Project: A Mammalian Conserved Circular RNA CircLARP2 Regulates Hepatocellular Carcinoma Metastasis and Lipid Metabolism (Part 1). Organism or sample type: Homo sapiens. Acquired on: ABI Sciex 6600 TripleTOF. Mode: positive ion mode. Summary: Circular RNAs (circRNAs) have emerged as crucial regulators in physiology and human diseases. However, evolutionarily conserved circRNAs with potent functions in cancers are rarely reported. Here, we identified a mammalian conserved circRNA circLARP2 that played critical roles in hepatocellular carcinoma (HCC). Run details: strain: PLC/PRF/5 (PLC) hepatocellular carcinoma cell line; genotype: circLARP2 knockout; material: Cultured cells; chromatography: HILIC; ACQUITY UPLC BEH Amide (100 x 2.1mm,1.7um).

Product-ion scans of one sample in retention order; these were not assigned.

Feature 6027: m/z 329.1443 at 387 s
(84.0588,20%), (98.9860,20%), (114.0525,13%), (119.0570,20%), (122.0688,13%), (134.0704,42%), (136.0923,20%), (151.0974,36%), (180.0700,20%), (197.1014,100%)

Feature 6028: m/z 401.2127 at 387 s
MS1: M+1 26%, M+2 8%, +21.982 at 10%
(112.0816,60%), (112.0905,40%), (115.0843,60%), (116.0647,40%), (185.0806,40%), (198.9781,40%), (255.1415,40%), (286.1505,60%), (304.1704,60%), (401.2132,100%)

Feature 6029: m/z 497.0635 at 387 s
(167.9780,13%), (198.9682,20%), (260.0264,100%), (435.9939,7%), (436.0232,6%), (497.0654,17%)

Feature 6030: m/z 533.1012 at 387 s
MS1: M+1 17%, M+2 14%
(84.0794,8%), (104.1017,16%), (104.1132,24%), (221.0118,8%), (236.9986,16%), (260.0219,8%), (280.0622,16%), (280.0928,50%), (296.0326,8%), (296.0592,100%)

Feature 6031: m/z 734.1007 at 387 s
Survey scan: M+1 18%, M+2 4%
(167.9798,3%), (198.9701,7%), (198.9840,3%), (260.0264,24%), (391.0553,3%), (436.0262,10%), (497.0591,100%), (673.0497,10%), (673.0971,7%), (731.8217,7%)

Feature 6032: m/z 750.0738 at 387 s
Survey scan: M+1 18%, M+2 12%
(214.9435,4%), (260.0264,5%), (260.0445,4%), (276.0016,10%), (497.0685,22%), (513.0476,30%), (513.0795,5%), (689.0273,5%), (734.0853,5%), (750.0669,100%)

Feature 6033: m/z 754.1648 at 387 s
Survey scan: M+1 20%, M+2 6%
(104.1017,12%), (221.0118,8%), (221.0222,4%), (280.0810,63%), (497.0247,4%), (497.0529,4%), (517.1075,20%), (517.1298,29%), (525.1077,8%), (754.1673,100%)

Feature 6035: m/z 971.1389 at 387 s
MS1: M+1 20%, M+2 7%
(497.0372,1%), (497.0591,1%), (734.0777,3%), (734.0967,6%), (910.0872,1%), (968.0635,1%), (968.1203,1%), (968.1334,1%), (971.1395,100%)

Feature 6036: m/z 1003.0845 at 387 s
(276.0063,15%), (734.0625,15%), (734.0853,15%), (750.0554,74%), (750.0784,92%), (750.1323,30%), (766.0378,30%), (766.0805,30%), (971.1395,59%), (971.1746,100%)

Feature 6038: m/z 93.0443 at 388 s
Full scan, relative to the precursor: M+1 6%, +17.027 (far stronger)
(93.0479,100%)

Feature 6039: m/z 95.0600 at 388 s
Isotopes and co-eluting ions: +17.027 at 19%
(68.0494,100%), (95.0635,100%)

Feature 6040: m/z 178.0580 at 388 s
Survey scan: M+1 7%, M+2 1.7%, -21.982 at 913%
(91.0513,100%)

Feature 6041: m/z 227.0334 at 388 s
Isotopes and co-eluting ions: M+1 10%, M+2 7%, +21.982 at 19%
(43.0445,25%), (76.0351,25%), (83.0556,25%), (83.0659,25%), (95.0621,25%), (106.0000,50%), (110.0749,75%), (124.0047,100%), (124.0110,75%), (124.0908,100%)

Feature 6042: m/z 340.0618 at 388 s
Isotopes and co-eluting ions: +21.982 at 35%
(74.0050,15%), (84.0434,15%), (122.0238,30%), (130.0432,30%), (131.0386,30%), (131.0531,30%), (162.0234,100%), (164.0365,30%), (177.0301,75%), (200.0519,45%)

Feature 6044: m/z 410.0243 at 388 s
(74.0582,36%), (84.0408,12%), (126.0584,48%), (136.0628,100%), (138.0567,48%), (144.0630,24%), (282.1568,24%), (312.0412,89%), (312.0759,24%), (330.0674,48%)

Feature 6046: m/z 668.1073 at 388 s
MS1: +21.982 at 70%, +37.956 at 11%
(136.0628,100%), (227.0291,31%), (227.0439,16%), (238.0382,16%), (321.0414,16%), (321.0565,16%), (330.0444,16%), (403.0365,16%), (421.0659,16%), (515.0231,23%)

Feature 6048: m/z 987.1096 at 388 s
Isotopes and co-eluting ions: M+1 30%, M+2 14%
(513.0446,25%), (734.0665,75%), (734.1084,75%), (734.1464,100%), (734.1617,25%), (750.0671,100%), (750.1056,50%), (879.8627,25%), (927.0549,25%), (983.9777,25%)

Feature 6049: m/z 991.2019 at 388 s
(275.9971,50%), (517.1076,100%), (754.0903,50%), (754.1714,100%), (754.2061,50%), (987.0878,50%), (987.1407,50%), (987.1805,50%), (987.8517,50%), (989.5087,50%)

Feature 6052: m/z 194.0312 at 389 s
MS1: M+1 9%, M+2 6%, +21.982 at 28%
(56.0470,20%), (58.0647,20%), (81.0383,20%), (82.0560,20%), (83.0647,60%), (93.0426,40%), (100.0192,40%), (107.0472,60%), (135.0404,100%), (148.0403,40%)

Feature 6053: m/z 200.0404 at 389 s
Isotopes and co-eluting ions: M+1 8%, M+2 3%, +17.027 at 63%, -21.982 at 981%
(70.0649,100%), (71.0517,50%), (72.0800,100%), (81.0446,100%), (96.0526,50%), (98.9707,50%), (107.0516,50%), (126.0980,50%), (129.0948,100%), (139.0940,50%)

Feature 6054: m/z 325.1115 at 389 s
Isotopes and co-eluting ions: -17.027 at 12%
(170.0865,100%), (184.9872,100%)

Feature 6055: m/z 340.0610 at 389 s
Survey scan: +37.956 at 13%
(74.0015,20%), (74.0063,20%), (85.0279,20%), (107.9987,40%), (131.9895,40%), (160.0033,40%), (162.0200,100%), (164.0421,80%), (177.0321,60%), (200.0382,40%)

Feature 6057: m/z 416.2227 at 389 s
(46.0653,33%), (86.0612,67%), (114.0571,67%), (158.0894,67%), (171.0904,67%), (175.1134,100%), (175.1283,67%), (269.1212,67%), (275.9973,67%), (286.1579,67%)

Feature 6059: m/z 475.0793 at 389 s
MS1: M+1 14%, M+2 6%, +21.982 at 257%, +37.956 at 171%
(167.9782,19%), (198.9664,37%), (198.9803,37%), (201.1209,19%), (216.1300,19%), (238.0384,19%), (260.0312,100%)

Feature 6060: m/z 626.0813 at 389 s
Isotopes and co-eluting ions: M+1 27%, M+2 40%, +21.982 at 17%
(280.0767,20%), (371.1388,20%), (389.0465,80%), (409.9639,100%), (410.0009,60%), (471.0000,40%), (471.0549,20%)

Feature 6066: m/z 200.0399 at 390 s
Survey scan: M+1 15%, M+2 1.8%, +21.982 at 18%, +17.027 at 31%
(72.0740,50%), (74.0970,50%), (81.0408,50%), (98.9791,100%), (117.0358,50%), (129.1012,50%), (137.0811,50%)

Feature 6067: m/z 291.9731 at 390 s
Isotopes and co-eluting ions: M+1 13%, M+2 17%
(114.0526,100%), (129.0628,100%)

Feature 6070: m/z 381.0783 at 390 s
(70.0637,50%), (156.0851,50%), (164.9956,50%), (168.0055,50%), (182.0177,100%), (182.0291,50%), (247.0391,50%), (262.9808,50%), (264.0621,50%), (291.0805,50%)

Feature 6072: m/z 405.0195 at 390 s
(165.0624,30%), (165.0714,20%), (175.1171,30%), (205.9664,20%), (251.9533,30%), (251.9733,39%), (251.9823,20%), (259.1279,20%), (259.1437,20%), (285.1011,100%)

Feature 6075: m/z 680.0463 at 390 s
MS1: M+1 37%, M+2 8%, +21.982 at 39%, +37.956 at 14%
(332.9999,6%), (350.9680,13%), (350.9917,41%), (373.9949,6%), (374.0058,13%), (430.9506,13%), (430.9739,13%), (526.9712,13%), (544.9708,43%), (680.0390,100%)

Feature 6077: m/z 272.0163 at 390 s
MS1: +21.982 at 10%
(138.9746,33%), (150.9783,67%), (150.9852,33%), (165.9825,33%), (165.9915,67%), (168.0090,100%)

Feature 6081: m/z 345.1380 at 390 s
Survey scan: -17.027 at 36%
(70.0684,100%), (84.0524,50%), (100.0458,50%), (114.0525,50%), (168.0819,50%), (213.0873,50%)

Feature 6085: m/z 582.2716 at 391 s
(70.0625,19%), (200.0381,9%), (263.1402,9%), (397.1285,9%), (405.0025,9%), (405.0364,9%), (405.1241,9%), (405.1524,9%), (426.9892,9%), (582.2797,100%)

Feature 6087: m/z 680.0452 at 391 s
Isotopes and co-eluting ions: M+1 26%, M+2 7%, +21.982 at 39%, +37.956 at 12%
(350.9678,12%), (351.0020,70%), (374.0029,12%), (374.0219,19%), (430.9707,19%), (526.9935,12%), (544.9442,12%), (544.9769,75%), (544.9999,55%), (680.0496,100%)

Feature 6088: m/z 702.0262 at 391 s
(216.0224,9%), (280.0836,9%), (350.9731,18%), (350.9836,18%), (351.0152,9%), (374.0110,18%), (374.0355,18%), (702.0356,100%)

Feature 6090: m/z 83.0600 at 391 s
(42.0354,100%), (56.0512,50%), (83.0570,50%)

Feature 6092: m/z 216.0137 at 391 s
(44.0488,100%), (62.0576,4%), (84.0473,4%), (98.9819,8%), (112.1159,4%)

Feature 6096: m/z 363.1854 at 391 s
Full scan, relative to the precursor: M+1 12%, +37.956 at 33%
(70.0625,33%), (86.0938,33%), (102.0474,33%), (112.0341,33%), (158.0982,33%), (159.0945,33%), (160.0904,33%), (166.0658,33%), (217.1103,33%), (363.1902,100%)

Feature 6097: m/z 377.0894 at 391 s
(84.0834,11%), (200.0422,100%)

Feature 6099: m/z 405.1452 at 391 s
(70.0614,11%), (113.0687,11%), (143.0310,33%), (158.0823,11%), (165.0569,44%), (165.0786,11%), (249.9564,22%), (251.9577,33%), (285.1058,100%), (375.1290,22%)

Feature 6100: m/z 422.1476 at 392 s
(148.0471,33%), (164.0205,33%), (177.0227,33%), (211.0247,67%), (212.1367,33%), (244.1059,33%), (324.0701,67%), (422.1453,100%)

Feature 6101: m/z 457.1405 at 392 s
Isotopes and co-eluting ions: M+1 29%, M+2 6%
(86.0951,10%), (104.1047,57%), (198.9704,20%), (200.0382,20%), (221.0162,75%), (280.0884,100%)

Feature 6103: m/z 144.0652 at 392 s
(58.0646,100%)

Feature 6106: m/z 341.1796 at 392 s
(70.0648,33%), (155.0842,33%), (192.0717,100%), (192.0834,76%), (193.0545,33%), (193.0682,22%), (200.0401,33%), (209.1040,44%), (234.0851,55%), (324.1129,33%)

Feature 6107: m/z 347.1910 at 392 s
(84.0769,100%), (129.0963,33%), (130.0881,33%), (192.0698,33%), (192.0873,33%)

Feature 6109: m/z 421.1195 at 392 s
(104.1032,50%), (112.0876,50%), (177.0245,50%), (177.0394,50%), (222.0304,50%), (235.0428,50%), (235.9658,50%), (301.0831,50%), (331.0511,50%), (391.1111,100%)

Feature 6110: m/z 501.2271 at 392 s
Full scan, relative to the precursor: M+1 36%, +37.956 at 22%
(70.0672,100%), (104.0458,50%), (155.0807,50%), (242.1075,50%), (404.1714,50%), (404.1940,50%), (414.1396,50%)

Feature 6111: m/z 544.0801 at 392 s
(70.0672,50%), (136.0563,100%), (184.0632,50%), (200.0321,50%), (348.0700,100%), (348.0805,100%), (367.0997,50%), (428.0409,50%), (447.2241,50%), (526.1840,50%)

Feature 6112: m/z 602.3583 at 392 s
(70.0660,12%), (104.0501,8%), (326.1273,8%), (478.2213,8%), (491.2523,8%), (532.2841,8%), (554.1976,8%), (571.2845,8%), (571.3080,8%), (602.3644,100%)

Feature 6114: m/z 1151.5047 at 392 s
(136.0530,13%), (1151.4978,100%)

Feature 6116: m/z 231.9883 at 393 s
(85.0240,8%), (119.0387,8%), (133.0895,16%), (133.0992,16%), (146.0584,16%), (160.0779,31%), (160.0921,16%), (161.0875,100%), (176.1021,8%)

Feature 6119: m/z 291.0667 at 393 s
(102.0502,50%), (130.0400,50%), (144.9278,100%), (245.0881,50%), (273.0983,100%), (273.1076,50%)

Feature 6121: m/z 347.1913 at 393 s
(84.0743,50%), (99.0601,50%), (129.1010,100%), (130.0913,50%), (147.1030,50%), (192.0737,100%)

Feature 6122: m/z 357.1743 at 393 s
(70.0625,67%), (116.0708,67%), (127.0765,33%), (136.0563,33%), (147.1098,33%), (155.0754,67%), (182.0858,33%), (185.0979,33%), (194.9903,33%), (242.1163,100%)

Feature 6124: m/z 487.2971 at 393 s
(225.1676,100%), (416.2700,100%), (470.2436,100%)

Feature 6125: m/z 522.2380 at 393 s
(214.1244,100%), (391.0471,100%), (421.1092,100%)

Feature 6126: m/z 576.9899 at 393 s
(70.0648,33%), (200.0440,33%), (280.0859,33%), (547.1277,33%), (576.9985,100%)

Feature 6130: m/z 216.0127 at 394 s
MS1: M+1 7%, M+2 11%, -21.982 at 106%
(44.0496,100%), (55.0530,20%), (84.0536,40%), (98.9832,40%)

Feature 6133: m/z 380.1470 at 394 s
(76.0228,67%), (116.0163,33%), (130.0527,67%), (138.0550,67%), (148.0350,67%), (162.0234,100%), (233.0520,67%)

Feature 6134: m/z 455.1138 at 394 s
(70.0613,50%), (158.0768,50%), (256.0221,50%), (366.1604,50%), (455.1096,100%)

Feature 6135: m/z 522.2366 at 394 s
(70.0613,100%), (186.1182,100%)

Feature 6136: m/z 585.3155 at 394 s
(104.0486,14%), (221.0870,14%), (230.0988,14%), (230.1159,14%), (339.1951,14%), (357.1734,14%), (438.2619,14%), (438.2972,14%), (541.1223,14%), (585.3146,100%)

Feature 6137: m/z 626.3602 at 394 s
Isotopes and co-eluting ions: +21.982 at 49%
(355.0573,100%), (409.9463,100%), (428.2791,100%), (582.3030,100%), (582.3437,100%)

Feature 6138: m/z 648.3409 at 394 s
(104.1060,8%), (492.9946,8%), (493.0539,8%), (493.1100,8%), (588.0717,8%), (604.3143,8%), (648.3483,100%)

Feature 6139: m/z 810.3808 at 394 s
(810.0490,32%), (810.1129,12%), (810.1370,4%), (810.2969,4%), (810.3889,100%), (810.4849,4%), (810.7290,19%), (810.7570,8%)

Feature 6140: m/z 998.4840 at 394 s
(810.0289,6%), (810.3649,3%), (810.4169,3%), (810.7090,3%), (995.3472,3%), (998.4708,100%)

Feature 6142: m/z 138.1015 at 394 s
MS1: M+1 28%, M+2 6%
(95.0650,100%)

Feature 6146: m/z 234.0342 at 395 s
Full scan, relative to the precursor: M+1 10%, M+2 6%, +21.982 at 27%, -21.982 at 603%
(45.0457,50%), (56.0470,50%), (58.9957,50%), (59.0561,50%), (62.9832,100%), (104.9898,50%), (111.0443,100%), (123.0506,100%), (130.0834,50%), (146.0110,50%)

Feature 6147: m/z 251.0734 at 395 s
(59.0475,33%), (72.0812,67%), (85.0163,33%), (97.0260,33%), (102.0148,100%), (146.0093,33%), (148.0198,67%), (150.0526,33%), (170.0773,33%), (187.1244,33%)

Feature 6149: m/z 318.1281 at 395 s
(98.9777,50%), (158.0876,50%), (165.0642,50%), (186.0859,100%), (270.2681,50%)

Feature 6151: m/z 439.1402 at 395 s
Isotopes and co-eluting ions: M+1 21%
(200.0482,25%), (277.0886,100%), (277.1120,50%), (324.1056,50%)

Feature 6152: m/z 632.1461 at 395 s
(177.9982,25%), (223.0116,75%), (223.0326,50%), (298.0504,100%), (298.0650,50%), (455.0982,25%), (473.1097,50%), (473.1586,25%)

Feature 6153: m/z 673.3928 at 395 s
(366.9734,100%), (496.1078,100%), (603.3240,100%), (642.3306,100%), (655.3200,100%), (656.2808,100%)

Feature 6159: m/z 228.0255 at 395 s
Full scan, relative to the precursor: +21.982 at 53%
(69.0417,100%), (72.0775,100%), (96.0580,100%), (109.0761,100%), (124.0877,100%)

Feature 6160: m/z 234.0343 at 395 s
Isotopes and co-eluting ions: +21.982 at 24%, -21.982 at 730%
(40.9627,67%), (45.0457,33%), (62.9775,33%), (84.0408,33%), (101.0617,33%), (104.9896,33%), (110.0675,33%), (111.0456,100%), (123.0582,67%), (155.0648,67%)

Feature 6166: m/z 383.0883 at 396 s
(40.9636,20%), (46.0614,20%), (161.9858,80%), (161.9966,60%), (184.0135,20%), (194.0338,20%), (203.9986,20%), (323.1496,60%), (324.1179,40%), (383.0849,100%)

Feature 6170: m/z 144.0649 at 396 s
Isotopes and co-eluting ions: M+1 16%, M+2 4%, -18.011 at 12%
(84.0395,100%)

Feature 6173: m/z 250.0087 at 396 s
(59.0615,50%), (76.0376,50%), (84.0395,50%), (97.0245,50%), (97.0383,50%), (100.0205,100%), (101.0179,100%), (101.0306,50%), (116.0148,100%), (163.0320,100%)

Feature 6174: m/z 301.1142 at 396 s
(84.0420,100%), (99.0573,100%), (127.0780,100%), (130.0527,100%), (152.0316,100%), (152.0454,100%), (169.0689,100%)

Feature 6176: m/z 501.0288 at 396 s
(70.0636,33%), (104.0486,33%), (176.9964,67%), (179.0513,33%), (207.0728,33%), (242.1096,67%), (242.1249,33%), (289.0196,100%), (307.0273,33%), (307.0470,33%)

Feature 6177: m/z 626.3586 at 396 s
(582.3370,100%), (617.3588,100%), (624.4003,100%)

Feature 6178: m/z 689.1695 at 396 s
(130.0431,16%), (160.0334,16%), (205.0093,33%), (280.0269,16%), (355.0679,33%), (355.0864,33%), (455.1037,49%), (530.1075,65%), (530.1334,81%), (530.1657,100%)

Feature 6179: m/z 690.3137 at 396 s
(355.0705,17%), (356.0615,17%), (456.1265,9%), (530.1172,9%), (530.1398,9%), (530.1657,9%), (531.1239,26%), (531.1562,17%), (536.3051,9%), (690.3152,100%)

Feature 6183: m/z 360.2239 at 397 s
(61.0290,33%), (84.0768,67%), (85.0278,100%), (116.0707,33%), (127.0400,33%), (145.0512,67%), (163.0516,33%), (186.1181,33%), (246.1758,33%)

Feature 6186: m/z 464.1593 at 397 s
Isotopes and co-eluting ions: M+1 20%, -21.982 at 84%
(147.0637,100%), (217.0499,100%), (261.0787,100%), (284.1594,100%)

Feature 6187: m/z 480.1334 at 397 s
(75.0872,12%), (146.1653,12%), (155.1120,12%), (212.0135,12%), (250.1582,12%), (419.2624,23%), (436.2783,23%), (463.2365,23%), (463.2607,23%), (480.1373,100%)

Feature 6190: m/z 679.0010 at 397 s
(350.9806,100%), (566.9863,100%), (634.9962,100%), (635.3255,100%), (648.2980,100%)

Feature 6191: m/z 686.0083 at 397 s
(155.0753,50%), (263.1490,100%), (304.0845,50%), (341.0272,50%), (357.0537,50%), (429.1082,50%), (430.0780,50%), (431.0753,50%), (436.2137,50%), (642.3010,100%)

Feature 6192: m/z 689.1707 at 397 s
(235.0124,13%), (280.0315,13%), (335.0976,13%), (355.0703,63%), (380.0735,25%), (455.0914,25%), (455.1244,25%), (530.1331,100%), (530.1590,85%), (689.1782,25%)

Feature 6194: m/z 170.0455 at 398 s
(56.0511,13%), (68.0517,9%), (81.0445,16%), (82.0559,9%), (83.0620,91%), (95.0594,18%), (96.0704,69%), (97.0771,26%), (109.0790,18%), (124.0892,100%)

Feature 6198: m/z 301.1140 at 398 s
(70.0648,100%), (84.0420,50%), (127.0875,50%), (152.0298,50%), (169.0579,50%), (169.0762,50%), (236.0671,50%)

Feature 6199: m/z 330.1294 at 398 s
(84.0446,50%), (85.0602,50%), (116.0723,100%), (137.0892,50%), (152.0766,50%), (152.0992,100%), (197.0955,100%), (198.0930,50%), (198.1049,100%)

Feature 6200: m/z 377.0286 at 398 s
(74.0594,33%), (84.0781,67%), (84.0833,33%), (129.1042,67%), (136.0710,33%), (147.1098,100%), (147.1200,33%), (229.9752,67%), (229.9944,100%), (282.1426,67%)

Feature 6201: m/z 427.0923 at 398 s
(130.0415,100%), (142.0494,100%), (176.0330,100%), (177.0319,100%), (211.0041,100%), (221.0473,100%), (235.0125,100%), (249.0195,100%), (249.0372,100%), (277.0134,100%)

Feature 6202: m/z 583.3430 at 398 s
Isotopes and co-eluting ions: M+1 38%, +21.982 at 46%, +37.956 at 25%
(70.0625,7%), (70.0695,7%), (144.1000,14%), (161.1249,7%), (169.1365,3%), (324.1558,7%), (357.2478,57%), (423.2022,7%), (423.2311,7%), (583.3378,100%)

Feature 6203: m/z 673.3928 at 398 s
(404.9966,16%), (405.0192,16%), (405.0560,16%), (583.3344,33%), (583.3616,16%), (603.3337,16%), (673.3925,100%)

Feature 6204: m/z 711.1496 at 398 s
(633.1742,33%), (667.1241,16%), (711.1569,100%)

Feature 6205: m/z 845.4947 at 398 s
(836.4858,6%), (842.9032,6%), (845.4917,100%)

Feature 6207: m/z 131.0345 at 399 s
(56.0448,33%), (57.0497,33%), (84.0459,67%), (85.0537,100%)

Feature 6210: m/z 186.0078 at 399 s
(60.0581,17%), (70.0671,9%), (72.0441,17%), (81.0419,43%), (82.0495,9%), (83.0594,9%), (96.0663,9%), (123.0691,100%), (125.0805,17%), (151.0576,26%)
